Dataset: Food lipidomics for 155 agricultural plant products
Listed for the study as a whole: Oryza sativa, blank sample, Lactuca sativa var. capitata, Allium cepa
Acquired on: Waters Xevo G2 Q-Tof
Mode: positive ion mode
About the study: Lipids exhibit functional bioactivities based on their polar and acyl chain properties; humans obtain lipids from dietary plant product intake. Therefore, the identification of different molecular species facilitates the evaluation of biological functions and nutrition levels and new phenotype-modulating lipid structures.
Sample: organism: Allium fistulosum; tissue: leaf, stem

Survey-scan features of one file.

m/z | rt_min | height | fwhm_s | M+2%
999.793 | 5.95 | 6.7e2 | 8 | -
756.546 | 5.95 | 4.7e2 | 15 | -
392.287 | 5.95 | 4.1e2 | 13 | -
844.602 | 5.95 | 4.0e2 | 27 | -
897.692 | 5.95 | 3.2e2 | 15 | -
822.672 | 5.95 | 2.8e2 | 7 | -
868.653 | 5.97 | 7.5e2 | 12 | -
1004.760 | 5.97 | 7.0e2 | 7 | -
611.473 | 5.97 | 6.2e2 | 5 | -
912.706 | 5.97 | 5.7e2 | 6 | -
714.516 | 5.97 | 3.7e2 | 18 | -
338.342 | 5.97 | 3.3e2 | 8 | -
824.674 | 6.00 | 8.4e2 | 16 | -
392.281 | 6.00 | 3.5e2 | 15 | -
882.709 | 6.04 | 1.3e3 | 7 | -
570.435 | 6.04 | 1.2e3 | 7 | -
688.487 | 6.04 | 1.1e3 | 32 | -
764.630 | 6.04 | 5.6e2 | 13 | -
712.492 | 6.04 | 3.7e2 | 13 | -
785.661 | 6.06 | 1.4e3 | 8 | -
1029.760 | 6.06 | 1.2e3 | 12 | -
1028.770 | 6.06 | 1.1e3 | 12 | -
1006.748 | 6.06 | 1.0e3 | 9 | -
1023.812 | 6.06 | 9.4e2 | 13 | -
1160.529 | 6.06 | 7.4e2 | 14 | -
838.712 | 6.06 | 7.2e2 | 8 | -
909.530 | 6.06 | 6.5e2 | 16 | -
1028.790 | 6.10 | 1.5e3 | 12 | -
870.554 | 6.10 | 1.1e3 | 8 | -
217.196 | 6.10 | 6.4e2 | 13 | -
188.957 | 6.10 | 6.3e2 | 13 | -
149.133 | 6.10 | 5.7e2 | 11 | -
341.317 | 6.10 | 4.0e2 | 9 | -
593.279 | 6.13 | 1.4e3 | 14 | -
391.273 | 6.13 | 5.3e2 | 17 | -
714.501 | 6.13 | 5.3e2 | 12 | -
797.668 | 6.16 | 1.3e3 | 9 | -
570.445 | 6.16 | 1.1e3 | 7 | -
570.419 | 6.16 | 9.3e2 | 7 | -
165.129 | 6.16 | 8.8e2 | 12 | -
815.668 | 6.16 | 7.0e2 | 15 | -
781.560 | 6.16 | 5.4e2 | 22 | -
716.534 | 6.16 | 4.1e2 | 17 | -
783.574 | 6.19 | 7.9e2 | 21 | -
896.698 | 6.19 | 5.9e2 | 14 | -
832.549 | 6.19 | 5.2e2 | 9 | -
781.545 | 6.19 | 3.2e2 | 14 | -
855.640 | 6.19 | 3.1e2 | 9 | -
901.550 | 6.22 | 1.2e3 | 7 | -
871.441 | 6.22 | 9.5e2 | 11 | -
600.580 | 6.22 | 6.9e2 | 8 | -
338.342 | 6.22 | 4.1e2 | 18 | -
693.452 | 6.22 | 3.7e2 | 19 | -
692.616 | 6.24 | 1.1e3 | 8 | -
408.456 | 6.24 | 8.9e2 | 6 | -
750.617 | 6.24 | 7.6e2 | 17 | -
1161.537 | 6.24 | 3.1e2 | 12 | -
856.525 | 6.27 | 9.0e2 | 5 | -
555.443 | 6.27 | 6.5e2 | 9 | -
864.670 | 6.27 | 5.4e2 | 7 | -
1008.823 | 6.27 | 5.2e2 | 8 | -
895.580 | 6.27 | 4.1e2 | 16 | -
894.506 | 6.27 | 2.9e2 | 6 | -
620.580 | 6.29 | 1.3e3 | 6 | -
872.474 | 6.29 | 7.9e2 | 5 | -
134.061 | 6.29 | 4.5e2 | 5 | -
425.798 | 6.29 | 3.9e2 | 9 | -
466.480 | 6.29 | 3.1e2 | 10 | -
575.511 | 6.31 | 5.9e2 | 10 | -
744.598 | 6.32 | 1.3e3 | 7 | -
1008.805 | 6.32 | 1.1e3 | 6 | -
846.718 | 6.32 | 1.0e3 | 15 | -
727.565 | 6.32 | 7.5e2 | 6 | -
710.477 | 6.32 | 3.8e2 | 12 | -
392.292 | 6.32 | 3.5e2 | 5 | -
830.666 | 6.33 | 1.5e3 | 6 | -
645.615 | 6.33 | 1.0e3 | 8 | -
686.623 | 6.33 | 9.5e2 | 7 | -
177.165 | 6.33 | 8.4e2 | 5 | -
728.667 | 6.33 | 5.5e2 | 7 | -
870.569 | 6.33 | 5.3e2 | 7 | -
1025.820 | 6.33 | 5.1e2 | 5 | -
259.241 | 6.33 | 3.7e2 | 4 | -
715.511 | 6.33 | 3.4e2 | 11 | -
783.643 | 6.35 | 1.4e3 | 7 | -
627.543 | 6.35 | 1.2e3 | 8 | -
644.608 | 6.35 | 9.9e2 | 5 | -
886.753 | 6.35 | 7.3e2 | 7 | -
651.591 | 6.35 | 6.4e2 | 8 | -
784.556 | 6.35 | 6.2e2 | 13 | -
786.617 | 6.35 | 5.5e2 | 7 | -
163.149 | 6.35 | 4.5e2 | 13 | -
189.165 | 6.35 | 3.4e2 | 5 | -
407.363 | 6.35 | 2.9e2 | 14 | -
563.584 | 6.38 | 1.4e3 | 5 | -
217.196 | 6.38 | 8.3e2 | 7 | -
747.608 | 6.38 | 7.5e2 | 8 | -
628.557 | 6.38 | 5.1e2 | 8 | -
207.158 | 6.38 | 4.9e2 | 13 | -
683.572 | 6.38 | 3.7e2 | 7 | -
1010.866 | 6.38 | 3.6e2 | 17 | -
786.657 | 6.38 | 3.3e2 | 5 | -
874.567 | 6.40 | 9.0e2 | 8 | -
912.772 | 6.40 | 4.5e2 | 7 | -
895.552 | 6.40 | 3.4e2 | 10 | -
846.687 | 6.40 | 3.0e2 | 8 | -
700.603 | 6.42 | 6.5e2 | 6 | -
203.182 | 6.42 | 3.0e2 | 7 | -
658.581 | 6.44 | 8.7e2 | 10 | -
609.537 | 6.45 | 7.6e2 | 10 | -
696.673 | 6.45 | 7.5e2 | 7 | -
896.715 | 6.45 | 5.4e2 | 15 | -
631.527 | 6.45 | 4.6e2 | 7 | -
754.666 | 6.45 | 3.4e2 | 8 | -
628.600 | 6.46 | 5.3e2 | 5 | -
535.429 | 6.46 | 5.2e2 | 6 | -
644.599 | 6.46 | 3.5e2 | 5 | -
908.726 | 6.46 | 2.7e2 | 4 | -
687.615 | 6.47 | 7.3e2 | 3 | -
724.664 | 6.47 | 7.0e2 | 5 | -
1198.877 | 6.47 | 6.8e2 | 7 | -
121.065 | 6.47 | 6.1e2 | 3 | -
691.503 | 6.47 | 2.7e2 | 10 | -
892.540 | 6.49 | 7.8e2 | 6 | -
787.619 | 6.49 | 3.3e2 | 8 | -
890.792 | 6.49 | 3.3e2 | 5 | -
629.568 | 6.50 | 1.4e3 | 5 | -
391.284 | 6.50 | 1.4e3 | 17 | -
784.656 | 6.50 | 1.3e3 | 9 | -
763.603 | 6.50 | 8.6e2 | 8 | -
592.561 | 6.50 | 7.5e2 | 4 | -
766.624 | 6.50 | 7.3e2 | 3 | -
630.562 | 6.50 | 7.1e2 | 3 | -
466.473 | 6.50 | 6.0e2 | 4 | -
797.632 | 6.50 | 5.8e2 | 7 | -
859.684 | 6.50 | 4.5e2 | 3 | -
609.545 | 6.50 | 3.9e2 | 5 | -
767.651 | 6.50 | 3.3e2 | 8 | -
894.690 | 6.50 | 3.3e2 | 3 | -
673.481 | 6.50 | 3.1e2 | 9 | -
908.539 | 6.50 | 2.9e2 | 5 | -
749.623 | 6.51 | 1.3e3 | 11 | -
784.675 | 6.51 | 9.7e2 | 6 | -
782.568 | 6.51 | 8.3e2 | 7 | -
456.514 | 6.51 | 7.8e2 | 5 | -
874.520 | 6.51 | 5.1e2 | 4 | -
819.619 | 6.51 | 4.5e2 | 3 | -
454.501 | 6.51 | 4.5e2 | 2 | -
690.518 | 6.51 | 4.3e2 | 6 | -
774.278 | 6.51 | 4.0e2 | 3 | -
787.597 | 6.51 | 3.7e2 | 5 | -
773.293 | 6.51 | 2.9e2 | 3 | -
1034.799 | 6.51 | 2.6e2 | 7 | -
708.657 | 6.51 | 2.6e2 | 5 | -
894.553 | 6.52 | 1.2e3 | 7 | -
437.473 | 6.52 | 5.5e2 | 3 | -
121.067 | 6.52 | 4.9e2 | 3 | -
482.491 | 6.52 | 4.0e2 | 3 | -
724.634 | 6.52 | 3.4e2 | 3 | -
699.597 | 6.53 | 8.4e2 | 2 | -
747.608 | 6.53 | 6.4e2 | 5 | -
650.635 | 6.53 | 4.2e2 | 4 | -
773.267 | 6.53 | 4.1e2 | 4 | -
1462.975 | 6.53 | 3.0e2 | 3 | -
615.534 | 6.53 | 1.3e3 | 7 | -
170.130 | 6.53 | 9.8e2 | 5 | -
721.652 | 6.53 | 6.7e2 | 6 | -
764.616 | 6.53 | 5.9e2 | 7 | -
630.570 | 6.53 | 5.8e2 | 2 | -
765.634 | 6.53 | 4.8e2 | 4 | -
413.797 | 6.53 | 4.1e2 | 6 | -
569.437 | 6.53 | 3.3e2 | 2 | -
631.557 | 6.53 | 3.2e2 | 5 | -
875.545 | 6.53 | 3.2e2 | 6 | -
855.709 | 6.53 | 2.8e2 | 5 | -
893.534 | 6.54 | 1.2e3 | 5 | -
688.490 | 6.54 | 5.9e2 | 6 | -
821.648 | 6.54 | 5.8e2 | 5 | -
690.503 | 6.54 | 5.6e2 | 13 | -
466.464 | 6.54 | 5.3e2 | 2 | -
813.646 | 6.54 | 4.8e2 | 6 | -
600.568 | 6.54 | 4.7e2 | 4 | -
716.524 | 6.54 | 4.7e2 | 12 | -
648.621 | 6.54 | 4.6e2 | 4 | -
681.672 | 6.54 | 3.3e2 | 2 | -
735.656 | 6.54 | 2.8e2 | 6 | -
438.477 | 6.54 | 2.7e2 | 4 | -
591.536 | 6.55 | 7.1e2 | 4 | -
338.344 | 6.55 | 6.3e2 | 2 | -
783.585 | 6.55 | 5.8e2 | 2 | -
279.157 | 6.55 | 5.0e2 | 4 | -
812.655 | 6.55 | 6.5e2 | 6 | -
171.149 | 6.55 | 4.2e2 | 6 | -
660.590 | 6.55 | 3.3e2 | 2 | -
627.551 | 6.55 | 3.2e2 | 4 | -
784.565 | 6.55 | 3.0e2 | 4 | -
781.614 | 6.56 | 1.4e3 | 2 | -
903.558 | 6.56 | 8.9e2 | 2 | -
190.958 | 6.56 | 7.2e2 | 9 | -
632.572 | 6.56 | 6.1e2 | 3 | -
